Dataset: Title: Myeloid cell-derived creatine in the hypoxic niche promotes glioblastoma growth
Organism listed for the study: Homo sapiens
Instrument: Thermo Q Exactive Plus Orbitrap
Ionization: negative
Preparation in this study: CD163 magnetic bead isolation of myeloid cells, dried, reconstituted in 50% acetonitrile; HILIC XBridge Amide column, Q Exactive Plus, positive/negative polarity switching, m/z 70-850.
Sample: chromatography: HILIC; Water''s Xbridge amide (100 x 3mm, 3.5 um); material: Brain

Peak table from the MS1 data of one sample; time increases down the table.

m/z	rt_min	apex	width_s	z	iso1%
456.2101	9.34	4.3e5	10	-	-
292.0674	9.34	3.4e5	14	-	-
274.1046	9.34	3.1e5	10	-	-
414.1268	9.34	2.7e5	10	-	-
344.1830	9.34	2.3e5	8	-	-
314.1361	9.34	2.1e5	15	-	-
290.0882	9.34	1.7e5	14	-	-
176.0926	9.34	1.7e5	14	-	-
159.0774	9.37	9.8e5	19	-	-
130.0146	9.37	1.6e5	19	-	-
240.0805	9.40	9.3e5	21	-	-
205.0829	9.44	1.1e6	17	-	-
134.8946	9.44	8.8e5	10	-	-
189.0880	9.44	7.9e5	23	-	-
221.0665	9.44	7.6e5	35	-	-
136.8916	9.44	2.5e5	10	-	-
143.0712	9.44	2.5e5	17	-	-
112.0234	9.44	1.5e5	14	-	-
136.9992	9.47	2.0e6	19	1	8
217.0829	9.47	1.7e6	21	-	-
302.0729	9.47	1.4e6	12	-	-
135.9709	9.47	8.5e5	21	-	-
156.0013	9.47	4.6e5	56	-	-
368.1205	9.47	3.3e5	10	-	-
460.1673	9.47	2.7e5	10	-	-
227.2017	9.47	2.4e5	8	-	-
68.0142	9.47	1.4e5	8	-	-
419.1411	9.47	1.2e5	8	-	-
416.1413	9.50	4.7e5	12	-	-
430.1568	9.50	4.1e5	8	-	-
158.9116	9.50	3.8e5	23	-	-
122.0246	9.50	3.2e5	50	-	-
364.0923	9.50	2.9e5	10	-	-
150.9978	9.50	2.6e5	14	-	-
114.0601	9.50	2.1e5	10	-	-
132.9464	9.50	1.9e5	17	-	-
290.0105	9.50	1.9e5	8	-	-
109.0406	9.50	1.9e5	10	-	-
455.2513	9.50	1.2e5	8	-	-
187.1088	9.53	1.3e6	14	-	-
216.0512	9.53	8.2e5	19	-	-
208.9344	9.53	7.3e5	10	-	-
203.0674	9.53	6.1e5	23	-	-
140.9861	9.53	5.6e5	21	-	-
130.0925	9.53	5.2e5	19	-	-
245.1143	9.53	4.8e5	19	-	-
138.0196	9.53	4.2e5	35	-	-
252.0756	9.53	3.3e5	10	-	-
210.9316	9.53	2.6e5	8	-	-
126.0560	9.53	2.4e5	27	-	-
360.1779	9.53	2.1e5	12	-	-
241.0814	9.53	2.1e5	10	-	-
122.9758	9.53	1.9e5	12	-	-
245.1031	9.53	1.6e5	12	-	-
232.0938	9.57	2.4e6	12	-	-
184.0615	9.57	1.8e6	8	-	-
173.0042	9.57	1.6e6	14	-	-
123.9020	9.57	1.2e6	21	-	-
130.9572	9.57	1.2e6	10	-	-
348.0972	9.57	1.0e6	14	-	-
224.0694	9.57	6.3e5	8	-	-
158.0822	9.57	6.1e5	15	-	-
245.1253	9.57	5.5e5	15	-	-
251.1036	9.57	5.4e5	14	-	-
229.0118	9.57	4.9e5	10	-	-
217.0482	9.57	4.2e5	14	-	-
132.9542	9.57	3.7e5	12	-	-
386.1308	9.57	3.7e5	8	-	-
214.0486	9.57	3.6e5	12	-	-
210.0407	9.57	3.3e5	15	-	-
215.0146	9.57	3.3e5	12	-	-
238.0932	9.57	3.2e5	23	-	-
295.0605	9.57	2.8e5	14	-	-
180.0416	9.57	2.7e5	12	-	-
136.9911	9.57	2.6e5	23	-	-
301.0517	9.57	2.5e5	19	-	-
238.0486	9.57	2.2e5	12	-	-
99.0451	9.57	2.1e5	19	-	-
114.0197	9.57	2.0e5	21	-	-
277.0073	9.57	2.0e5	10	-	-
68.9957	9.57	1.2e5	14	-	-
316.1515	9.60	3.0e6	12	1	19
170.0434	9.60	2.6e6	15	-	-
216.0989	9.60	2.1e6	12	-	-
146.0459	9.60	2.1e6	15	-	-
324.1314	9.60	1.6e6	12	-	-
98.9668	9.60	1.6e6	14	-	-
189.0768	9.60	1.3e6	12	-	-
286.0697	9.60	1.2e6	10	-	-
133.0142	9.60	1.1e6	14	-	-
61.9882	9.60	1.1e6	17	-	-
297.0763	9.60	7.8e5	10	-	-
284.0638	9.60	7.4e5	14	-	-
175.0012	9.60	7.3e5	8	-	-
199.0699	9.60	6.1e5	14	-	-
212.0331	9.60	6.0e5	10	-	-
201.0768	9.60	6.0e5	12	-	-
350.1360	9.60	5.9e5	8	-	-
72.9931	9.60	5.8e5	17	-	-
132.8678	9.60	5.6e5	12	-	-
282.0750	9.60	5.0e5	8	-	-
405.1255	9.60	4.7e5	14	-	-
155.0349	9.60	4.4e5	14	-	-
147.0298	9.60	4.2e5	41	-	-
203.0924	9.60	4.1e5	14	-	-
218.0669	9.60	4.1e5	14	-	-
175.0247	9.60	4.1e5	12	-	-
278.1246	9.60	3.9e5	41	-	-
265.0827	9.60	3.9e5	10	-	-
125.8999	9.60	3.8e5	14	-	-
203.0197	9.60	3.3e5	15	-	-
100.0403	9.60	3.3e5	21	-	-
234.0619	9.60	3.2e5	12	-	-
233.1030	9.60	2.7e5	12	-	-
178.0180	9.60	2.6e5	12	-	-
185.0456	9.60	2.4e5	14	-	-
182.0093	9.60	2.3e5	8	-	-
115.0036	9.60	2.1e5	17	-	-
134.8650	9.60	2.1e5	10	-	-
207.0508	9.60	2.0e5	19	-	-
156.0666	9.60	2.0e5	23	-	-
117.0557	9.60	1.8e5	14	-	-
163.0762	9.60	1.5e5	17	-	-
188.0564	9.63	1.7e6	12	-	-
202.0357	9.63	1.6e6	12	-	-
204.0877	9.63	1.5e6	12	-	-
283.0604	9.63	1.5e6	10	-	-
273.1092	9.63	1.1e6	15	-	-
330.1671	9.63	1.0e6	14	-	-
175.0612	9.63	8.4e5	12	-	-
116.0352	9.63	7.4e5	15	-	-
129.0193	9.63	7.1e5	17	-	-
267.1097	9.63	6.9e5	10	-	-
173.0090	9.63	6.8e5	12	-	-
228.0877	9.63	6.4e5	10	-	-
303.0488	9.63	6.2e5	15	-	-
127.9812	9.63	6.0e5	12	-	-
107.9965	9.63	6.0e5	25	-	-
196.0287	9.63	5.8e5	14	-	-
158.0459	9.63	5.6e5	12	-	-
204.0514	9.63	5.4e5	12	-	-
157.0506	9.63	5.0e5	14	-	-
88.0503	9.63	4.9e5	14	-	-
187.0611	9.63	4.7e5	12	-	-
294.1208	9.63	4.6e5	14	-	-
256.0594	9.63	3.9e5	8	-	-
172.0615	9.63	3.7e5	17	-	-
241.0304	9.63	3.6e5	17	-	-
205.0716	9.63	3.4e5	17	-	-
145.0142	9.63	3.1e5	12	-	-
265.1479	9.63	3.0e5	10	-	-
167.8775	9.63	3.0e5	15	-	-
191.0197	9.63	2.8e5	14	-	-
160.0250	9.63	2.8e5	12	-	-
186.0771	9.63	2.4e5	21	-	-
146.0540	9.63	2.3e5	14	-	-
127.0513	9.63	2.0e5	25	-	-
174.0771	9.66	3.0e6	14	1	16
182.0129	9.66	2.8e6	14	-	-
161.0455	9.66	2.8e6	12	-	-
88.0183	9.66	2.0e6	12	-	-
226.0833	9.66	2.0e6	12	-	-
193.0353	9.66	1.9e6	12	-	-
161.0567	9.66	1.8e6	10	-	-
255.1099	9.66	1.8e6	10	-	-
259.1297	9.66	1.7e6	17	1	11
246.1092	9.66	1.7e6	14	-	-
159.0662	9.66	1.7e6	12	-	-
88.0632	9.66	1.7e6	25	-	-
160.0615	9.66	1.6e6	15	-	-
270.0288	9.66	1.5e6	10	-	-
166.0388	9.66	1.4e6	15	-	-
248.0775	9.66	1.2e6	14	-	-
262.1037	9.66	1.1e6	10	-	-
210.0525	9.66	1.0e6	12	-	-
154.0621	9.66	9.1e5	12	-	-
130.0564	9.66	8.8e5	12	-	-
225.0991	9.66	8.6e5	10	-	-
241.0920	9.66	6.9e5	15	-	-
232.0824	9.66	6.8e5	14	-	-
137.0356	9.66	6.7e5	25	-	-
88.0307	9.66	6.4e5	17	-	-
269.1256	9.66	6.3e5	8	-	-
195.9920	9.66	5.4e5	10	-	-
278.0884	9.66	4.3e5	12	-	-
121.9996	9.66	4.2e5	52	-	-
270.1096	9.66	3.7e5	10	-	-
87.9539	9.66	3.5e5	10	-	-
261.1091	9.66	3.5e5	10	-	-
248.1139	9.66	3.3e5	14	-	-
156.0279	9.66	2.7e5	15	-	-
89.0374	9.69	1.8e6	17	-	-
102.0559	9.69	1.6e6	12	-	-
88.0622	9.69	1.5e6	21	-	-
88.1275	9.69	9.6e5	12	-	-
212.0652	9.69	8.3e5	21	-	-
413.2041	9.69	6.5e5	8	-	-
258.1821	9.69	6.2e5	15	-	-
226.0500	9.69	5.7e5	14	-	-
88.0461	9.69	5.4e5	17	-	-
168.0360	9.69	5.4e5	12	-	-
297.1087	9.69	5.0e5	10	-	-
236.0775	9.69	4.9e5	6	-	-
282.1099	9.69	4.7e5	12	-	-
273.1205	9.69	4.4e5	10	-	-
276.1200	9.69	4.2e5	12	-	-
63.9623	9.69	4.0e5	12	-	-
110.0079	9.69	3.9e5	21	-	-
277.0380	9.69	2.3e5	10	-	-
185.0931	9.73	3.2e6	12	-	-
226.0753	9.73	2.6e6	14	-	-
173.0931	9.73	2.0e6	14	-	-
208.0646	9.73	1.9e6	14	-	-
148.0615	9.73	1.9e6	17	-	-
118.0456	9.73	1.7e6	10	-	-
283.1134	9.73	1.1e6	10	-	-
199.1088	9.73	8.2e5	12	-	-
130.0688	9.73	5.9e5	12	-	-
130.0219	9.73	5.7e5	17	-	-
161.9730	9.73	3.0e5	14	-	-
330.0783	9.73	2.4e5	10	-	-
214.0388	9.76	2.6e6	8	-	-
392.2014	9.76	2.1e6	12	-	-
88.0180	9.76	2.1e6	8	-	-
131.0592	9.76	2.0e6	15	-	-
118.0160	9.76	1.4e6	17	-	-
88.0350	9.76	8.1e5	8	-	-
298.1142	9.76	7.7e5	10	-	-
294.1013	9.76	7.1e5	14	-	-
88.0448	9.76	6.8e5	19	-	-
118.0580	9.76	6.2e5	15	-	-
300.1302	9.76	3.8e5	8	-	-
118.0358	9.76	3.2e5	12	-	-
237.1090	9.79	2.6e6	8	-	-
215.0438	9.79	2.6e6	14	1	14
119.0480	9.79	1.7e6	15	-	-
380.1901	9.79	1.3e6	10	-	-
130.0662	9.79	1.2e6	14	-	-
324.1122	9.79	1.1e6	12	-	-
249.1455	9.79	1.1e6	12	-	-
297.1303	9.79	9.5e5	14	-	-
360.0892	9.79	5.8e5	8	-	-
268.1036	9.79	4.3e5	15	-	-
302.1359	9.79	4.3e5	14	-	-
267.1198	9.79	3.6e5	8	-	-
238.0749	9.79	3.0e5	10	-	-
468.1131	9.82	1.7e6	10	-	-
118.0850	9.82	1.3e6	12	-	-
118.0566	9.82	1.2e6	19	-	-
229.0803	9.82	1.1e6	6	-	-
203.9947	9.82	1.1e6	12	-	-
355.0428	9.82	1.0e6	8	-	-
271.1023	9.82	9.0e5	12	-	-
561.2276	9.82	5.9e5	10	-	-
118.1860	9.82	5.3e5	17	-	-
217.1192	9.82	4.8e5	15	-	-
274.0518	9.82	4.8e5	10	-	-
281.1077	9.82	4.8e5	17	-	-
126.0308	9.82	4.2e5	66	-	-
118.0602	9.82	4.0e5	10	-	-
291.1674	9.86	2.4e6	12	-	-
397.0648	9.86	2.0e6	12	-	-
456.1018	9.86	1.9e6	12	-	-
386.1305	9.86	7.2e5	14	-	-
389.1449	9.86	5.9e5	8	-	-
302.0760	9.86	5.5e5	14	-	-
229.0364	9.86	3.7e5	10	-	-
205.9921	9.86	3.1e5	12	-	-
385.0536	9.89	3.2e6	12	-	-
214.0235	9.89	3.1e6	14	-	-
118.0467	9.89	2.5e6	15	-	-
144.0666	9.89	2.2e6	19	-	-
444.0906	9.89	1.8e6	12	-	-
246.0383	9.89	7.4e5	14	-	-
328.0147	9.89	6.7e5	10	-	-
157.1233	9.89	4.6e5	56	-	-
425.9918	9.89	3.8e5	10	-	-
131.0844	9.89	2.5e5	31	-	-
200.0540	9.92	2.0e6	14	-	-
279.1560	9.92	1.9e6	14	-	-
146.0823	9.92	1.8e6	15	-	-
423.9935	9.92	1.6e6	14	-	-
483.0305	9.92	1.2e6	12	-	-
206.1034	9.92	1.2e6	14	-	-
432.0794	9.92	9.6e5	8	-	-
341.1568	9.92	8.7e5	12	-	-
542.0673	9.92	7.0e5	8	-	-
193.9805	9.92	6.1e5	12	-	-
312.0008	9.92	5.8e5	12	-	-
387.0519	9.92	3.9e5	8	-	-
373.0424	9.95	2.5e6	10	-	-
308.0987	9.95	2.4e6	19	1	12
175.0723	9.95	1.7e6	17	-	-
471.0193	9.95	1.6e6	8	-	-
318.0962	9.95	1.6e6	12	-	-
191.9835	9.95	1.6e6	14	-	-
233.0866	9.95	1.2e6	14	-	-
299.9894	9.95	8.4e5	10	-	-
397.9670	9.95	6.7e5	10	-	-
343.0320	9.95	4.9e5	12	-	-
521.9701	9.95	4.6e5	14	-	-
377.1335	9.95	4.5e5	10	-	-
581.0087	9.95	4.0e5	8	-	-
113.0243	9.95	3.1e5	19	-	-
226.0123	9.95	3.1e5	19	-	-
339.1410	9.95	2.9e5	10	-	-
227.2016	9.95	2.6e5	25	-	-
156.9836	9.98	2.1e6	14	-	-
509.9589	9.98	2.0e6	12	-	-
222.0982	9.98	8.4e5	19	-	-
316.0031	9.98	8.1e5	12	-	-
283.9945	9.98	7.6e5	23	-	-
147.0673	9.98	5.7e5	12	-	-
156.9798	9.98	4.8e5	17	-	-
511.9571	9.98	4.8e5	10	-	-
130.0923	9.98	4.1e5	25	-	-
416.0732	9.98	3.8e5	8	-	-
495.9432	9.98	3.5e5	8	-	-
274.0335	9.98	3.1e5	10	-	-
231.0508	9.98	2.9e5	10	-	-
130.1271	9.98	2.4e5	21	-	-
267.0720	10.02	3.0e6	21	1	9
187.0014	10.02	1.6e6	21	-	-
128.9595	10.02	1.3e6	19	-	-
156.9995	10.02	1.2e6	17	-	-
607.9365	10.02	1.0e6	8	-	-
340.9276	10.02	6.2e5	14	-	-
381.9718	10.02	5.9e5	17	-	-
262.0485	10.02	5.3e5	15	-	-
157.0457	10.02	4.7e5	21	-	-
202.0833	10.02	4.0e5	14	-	-
326.0416	10.02	2.7e5	17	-	-
328.2363	10.02	2.4e5	21	-	-
240.9521	10.05	2.8e6	14	-	-
338.9293	10.05	2.7e6	14	-	-
132.9464	10.05	2.1e6	17	-	-
228.0643	10.05	1.7e6	19	1	11
548.8982	10.05	1.6e6	14	-	-
214.0486	10.05	1.4e6	19	-	-
310.9344	10.05	1.1e6	14	-	-
406.0760	10.05	7.8e5	17	-	-
550.8967	10.05	7.3e5	10	-	-
646.8780	10.05	7.0e5	10	-	-
249.0615	10.05	6.9e5	17	-	-
159.0297	10.05	6.4e5	14	-	-
444.1817	10.05	5.1e5	12	-	-
246.0207	10.05	3.5e5	14	-	-
356.9414	10.05	2.9e5	8	-	-
273.0495	10.05	2.8e5	12	-	-
550.8774	10.05	2.1e5	8	-	-
436.9064	10.08	1.4e6	14	-	-
157.0430	10.08	1.0e6	15	-	-
134.9435	10.08	7.0e5	19	-	-
242.9503	10.08	4.7e5	14	-	-
534.8833	10.08	4.6e5	8	-	-
157.0034	10.08	3.9e5	12	-	-
329.0160	10.08	3.0e5	12	-	-
137.9963	10.08	3.0e5	10	-	-
97.9770	10.08	2.7e5	21	-	-
116.0352	10.08	2.3e5	21	-	-
454.9184	10.08	2.2e5	10	-	-
465.9328	10.11	2.2e6	10	-	-
563.9110	10.11	9.7e5	8	-	-
113.0549	10.11	7.0e5	52	-	-
157.1984	10.11	6.7e5	15	-	-
212.0329	10.11	6.6e5	21	-	-
467.9313	10.11	6.2e5	10	-	-
408.9116	10.11	5.3e5	12	-	-
426.9935	10.11	3.8e5	10	-	-
565.9101	10.11	3.1e5	10	-	-
480.9438	10.15	8.3e5	8	-	-
212.9806	10.15	7.5e5	12	-	-
353.9396	10.15	5.1e5	12	-	-
325.9455	10.15	4.6e5	8	-	-
328.9006	10.15	3.1e5	12	-	-
160.9930	10.15	3.1e5	21	-	-
243.0499	10.15	2.8e5	14	-	-
382.9669	10.18	1.7e6	10	-	-
284.9896	10.18	1.4e6	10	-	-
262.0155	10.18	1.0e6	12	-	-
201.0286	10.18	8.1e5	12	-	-
241.0942	10.18	7.9e5	15	-	-
147.9573	10.18	7.0e5	12	-	-
499.1069	10.18	6.4e5	10	-	-
159.9842	10.18	4.4e5	10	-	-
384.9653	10.18	3.6e5	8	-	-
255.9634	10.18	3.5e5	8	-	-
172.9988	10.18	2.7e5	12	-	-
482.9419	10.18	2.5e5	8	-	-
277.1042	10.18	2.5e5	15	-	-
253.0930	10.18	2.2e5	23	-	-
89.0373	10.18	1.7e5	8	-	-
189.0107	10.21	1.1e6	8	-	-
277.0265	10.21	9.9e5	8	-	-
74.0267	10.21	8.4e5	8	-	-
171.0774	10.21	6.5e5	15	-	-
74.0075	10.21	4.8e5	14	-	-
338.1294	10.21	4.0e5	10	-	-
227.9916	10.21	2.5e5	8	-	-
147.0450	10.21	2.0e5	14	-	-
